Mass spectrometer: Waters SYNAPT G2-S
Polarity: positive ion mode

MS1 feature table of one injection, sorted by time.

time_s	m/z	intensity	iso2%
548	92.993	4.4e2	-
549	384.220	4.5e2	-
552	237.056	4.7e2	-
552	334.166	5.9e2	-
552	233.076	4.2e2	-
553	237.050	6.3e2	-
553	178.057	4.2e2	-
553	313.028	3.9e2	-
553	171.156	8.0e2	-
553	132.013	6.9e2	-
553	435.057	5.1e2	-
553	194.972	4.7e2	-
553	111.090	4.3e2	-
554	79.054	5.4e2	-
554	263.049	5.1e2	-
554	213.088	4.0e2	-
554	384.248	6.1e2	-
554	298.138	3.9e2	-
554	383.216	4.0e2	-
556	214.196	5.7e2	-
557	101.004	4.5e2	-
557	333.322	5.8e2	-
558	321.154	4.1e2	-
558	317.074	3.8e2	-
558	101.004	5.2e2	-
558	136.012	4.6e2	-
559	237.051	5.7e2	-
559	338.161	5.6e2	-
560	442.159	4.3e2	-
560	237.059	5.1e2	-
560	130.132	4.8e2	-
560	192.068	4.0e2	-
560	388.129	4.3e2	-
560	284.321	5.9e2	-
560	214.084	5.1e2	-
560	354.158	4.8e2	-
560	150.109	4.1e2	-
560	347.169	5.4e2	-
560	296.049	4.5e2	-
561	350.101	5.6e2	-
561	367.221	5.5e2	-
561	230.098	5.0e2	-
561	295.121	5.5e2	-
561	381.124	4.7e2	-
562	299.134	4.8e2	-
562	383.219	3.8e2	-
563	324.179	6.6e2	-
563	251.029	4.7e2	-
563	132.016	4.5e2	-
567	318.981	4.2e2	-
567	389.205	4.3e2	-
567	360.348	3.8e2	-
567	237.057	4.2e2	-
567	178.055	5.6e2	-
567	388.132	4.6e2	-
569	338.161	5.3e2	-
570	132.016	5.8e2	-
570	130.132	5.7e2	-
570	435.060	5.3e2	-
570	418.045	4.0e2	-
570	411.094	5.1e2	-
571	237.052	5.9e2	-
571	363.189	5.5e2	-
571	238.102	5.2e2	-
571	333.323	5.2e2	-
571	117.998	4.7e2	-
571	511.067	3.9e2	-
573	377.205	5.2e2	-
573	334.167	6.8e2	-
573	313.026	4.0e2	-
573	214.084	5.9e2	-
574	365.206	6.9e2	-
574	263.048	6.0e2	-
574	238.018	5.2e2	-
574	219.009	4.3e2	-
574	132.014	5.7e2	-
574	238.105	5.4e2	-
574	364.174	6.5e2	-
574	381.125	4.3e2	-
574	424.241	4.2e2	-
575	237.054	4.4e2	-
575	192.069	4.0e2	-
579	117.998	3.9e2	-
579	233.076	5.2e2	-
580	418.049	4.3e2	-
581	137.004	7.5e2	-
581	296.048	6.0e2	-
581	317.075	4.4e2	-
581	214.196	6.2e2	-
582	219.007	7.7e2	-
582	321.154	4.2e2	-
583	333.322	5.4e2	-
583	338.161	6.7e2	-
583	280.112	4.2e2	-
583	377.207	4.1e2	-
583	107.015	4.1e2	-
583	293.040	3.9e2	-
583	118.001	3.8e2	-
584	300.276	4.3e2	-
584	383.217	6.2e2	-
584	237.052	7.1e2	-
584	313.026	4.1e2	-
584	511.068	3.8e2	-
584	136.011	7.4e2	-
584	238.018	4.8e2	-
584	350.102	5.9e2	-
584	408.242	3.8e2	-
585	132.016	6.2e2	-
585	213.090	6.1e2	-
585	418.050	4.6e2	-
585	381.124	4.4e2	-
585	334.170	3.9e2	-
586	161.049	7.0e2	-
587	79.054	5.6e2	-
587	111.090	3.9e2	-
587	132.013	6.0e2	-
587	178.054	4.7e2	-
587	239.013	4.5e2	-
587	426.255	4.3e2	-
587	263.049	5.5e2	-
588	511.067	4.6e2	-
588	251.029	5.0e2	-
588	230.098	4.6e2	-
588	233.237	4.1e2	-
588	214.085	6.6e2	-
588	295.121	5.2e2	-
588	299.132	4.7e2	-
589	62.990	5.5e2	-
589	161.058	4.1e2	-
589	298.138	5.7e2	-
590	427.287	5.0e2	-
591	408.247	4.7e2	-
593	161.048	4.7e2	-
593	214.197	4.6e2	-
593	263.051	4.1e2	-
593	367.219	6.3e2	-
593	267.128	3.9e2	-
594	350.102	6.0e2	-
594	248.678	4.2e2	-
594	257.237	5.6e2	-
594	299.171	7.3e2	-
594	388.130	6.2e2	-
594	190.200	4.5e2	-
595	192.070	5.4e2	-
595	424.239	5.3e2	-
595	247.669	4.2e2	-
597	342.211	4.2e2	-
597	278.193	3.8e2	-
598	367.223	7.6e2	-
598	342.754	4.9e2	-
598	442.158	4.8e2	-
598	300.274	4.1e2	-
599	337.093	5.1e2	-
600	238.019	4.4e2	-
600	132.017	4.1e2	-
601	383.219	4.6e2	-
601	113.106	5.7e2	-
601	267.126	4.4e2	-
601	137.006	5.4e2	-
601	340.176	5.6e2	-
602	136.012	4.6e2	-
602	131.050	4.3e2	-
603	523.313	6.1e2	-
605	321.234	4.6e2	-
605	470.328	4.4e2	-
605	238.018	4.2e2	-
605	251.023	3.9e2	-
605	248.678	6.3e2	-
605	132.014	4.3e2	-
605	237.049	4.1e2	-
606	214.084	7.0e2	-
606	213.089	4.6e2	-
607	137.004	7.3e2	-
607	300.277	4.3e2	-
607	333.323	4.2e2	-
607	198.967	4.5e2	-
607	111.025	4.3e2	-
607	269.189	6.1e2	-
607	350.104	4.0e2	-
608	290.710	4.6e2	-
608	389.208	4.1e2	-
608	79.054	6.2e2	-
608	333.321	3.8e2	-
609	417.048	6.1e2	-
609	336.993	6.8e2	-
609	89.005	3.8e2	-
609	213.092	4.4e2	-
609	263.049	4.3e2	-
610	317.076	3.8e2	-
611	381.123	4.7e2	-
611	107.015	4.0e2	-
611	227.157	5.0e2	-
611	161.058	4.0e2	-
611	364.176	6.8e2	-
611	296.048	5.7e2	-
611	250.070	4.4e2	-
611	511.067	4.4e2	-
612	417.053	6.2e2	-
612	251.028	5.5e2	-
612	142.034	3.9e2	-
